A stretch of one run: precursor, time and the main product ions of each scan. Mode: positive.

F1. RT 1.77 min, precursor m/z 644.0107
644.0137 100
602.0233 14
529.4713 8
638.0048 8
265.1854 8
466.2446 7
510.7285 7
512.3404 7
201.9619 7
455.9807 7
282.0698 6
519.6232 6
595.9659 6
622.0090 6
217.0186 5
571.1526 5
601.9736 5
604.5607 5
622.0355 5
640.9996 5
555.7253 5
310.8910 5
596.2369 4
628.1591 4
468.1458 4
186.1332 4
308.9136 4
497.6880 4
635.7122 4

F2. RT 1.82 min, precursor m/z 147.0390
147.0375 100
123.9659 66
134.0312 65
101.0045 14
135.0509 12
124.9885 11
112.0171 10
126.9718 10
128.9501 9
121.0224 9
114.9625 8
106.0857 8
139.0454 8
144.9354 8
134.9724 8
137.9720 7
130.0833 6
90.9454 5
119.9654 5
116.9652 5

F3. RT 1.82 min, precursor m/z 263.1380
261.1299 100
263.1370 53
134.0657 4
178.9976 3
260.3015 3
249.9475 3
139.9811 3
227.8634 3
186.9302 2
227.1122 2
178.0385 2
194.0717 2
184.9182 2
193.0564 2

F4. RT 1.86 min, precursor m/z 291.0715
289.0899 100
291.0758 45
158.1206 16
195.0488 15
172.9606 12
249.9246 12
222.9858 12
238.9253 11
166.0957 10
163.0280 10
168.9238 10
236.1466 10
130.0441 9
198.1103 9
231.0867 8
251.0074 8
96.0434 8
219.0743 8
270.8588 8
219.0170 8
230.0449 8
177.0456 7
207.9749 7
221.0056 7
270.9924 7
289.1606 7
206.9596 7
275.1089 7
132.9524 6
246.0365 6
249.8979 6
119.0856 6
144.8432 6
231.9980 6
272.1129 6
222.0270 6

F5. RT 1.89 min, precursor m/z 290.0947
290.0964 100
162.9077 72
250.9733 58
241.1162 57
243.9968 53
177.9734 45
253.0387 45
229.0992 43
273.1076 41
247.1443 38
176.0698 36
227.2008 36
206.9691 34
115.9567 32
113.9660 31
166.9818 31
199.1286 31
265.0982 31
274.1064 31
275.1101 30
242.9073 28
244.0916 28
188.8640 27
136.9049 23
172.0141 23
159.0313 22
267.0238 22

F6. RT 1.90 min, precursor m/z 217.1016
217.1036 100
151.9388 12
133.0039 11
78.0153 9
102.9695 9
193.9523 9
193.1193 7
173.0835 6
188.1242 6
142.0675 6
170.1537 6
206.9250 6
168.9219 5

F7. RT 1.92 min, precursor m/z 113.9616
90.9470 100
113.9626 81
100.9427 43
108.9581 29
100.0023 8
89.9994 7
101.9438 7
103.9372 7
109.9601 7

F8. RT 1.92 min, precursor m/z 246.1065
246.1037 100
243.8820 24
126.0370 23
227.0933 20
154.9644 20
126.0605 19
142.9650 17
166.0818 17
151.0387 17
172.0746 16
147.1196 15
161.0796 15
186.0826 15
187.9442 14
217.0086 14
180.9170 13
199.1374 11
231.0709 11

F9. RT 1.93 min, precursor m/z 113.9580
90.9474 100
100.9414 37
108.9597 25
85.0647 5
95.0514 5

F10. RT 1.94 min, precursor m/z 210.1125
210.1136 100
96.0443 12
182.9082 10
142.9717 9
154.0637 8
186.9711 8
205.9519 8
200.0555 6
113.9600 6
192.0498 6
167.9527 6
191.9429 5
204.9302 5
153.0869 5
186.9194 5
193.1216 4

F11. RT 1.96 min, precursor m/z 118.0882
118.0856 100
76.9326 11
91.0546 6
95.0255 6
106.9919 6
98.9505 5
77.0045 4

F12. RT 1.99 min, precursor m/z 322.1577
303.1413 100
322.1552 44
304.1470 4
286.2795 4
174.1032 4
165.9722 4
260.1457 3
237.0416 3
245.1975 3
298.0027 3
139.1135 3
176.1203 3
319.3837 3
161.0745 3
199.0226 3
303.1822 3
179.0616 3
205.0504 3
276.1589 3
128.0729 2
181.1203 2
196.0708 2
193.9347 2
196.1322 2
296.8808 2
257.9854 2
155.1106 2
320.0726 2
235.1065 2
237.1192 2
278.9417 2
297.8688 2
202.1138 2
295.2823 2
320.1741 2
225.1307 2

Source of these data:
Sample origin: Homo sapiens
Acquired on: maXis impact HD
Material: stool (fecal swab)
Extract: 90% ethanol-water
Method: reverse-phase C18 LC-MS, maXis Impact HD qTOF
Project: American Gut Phase 1 - Metabolomics
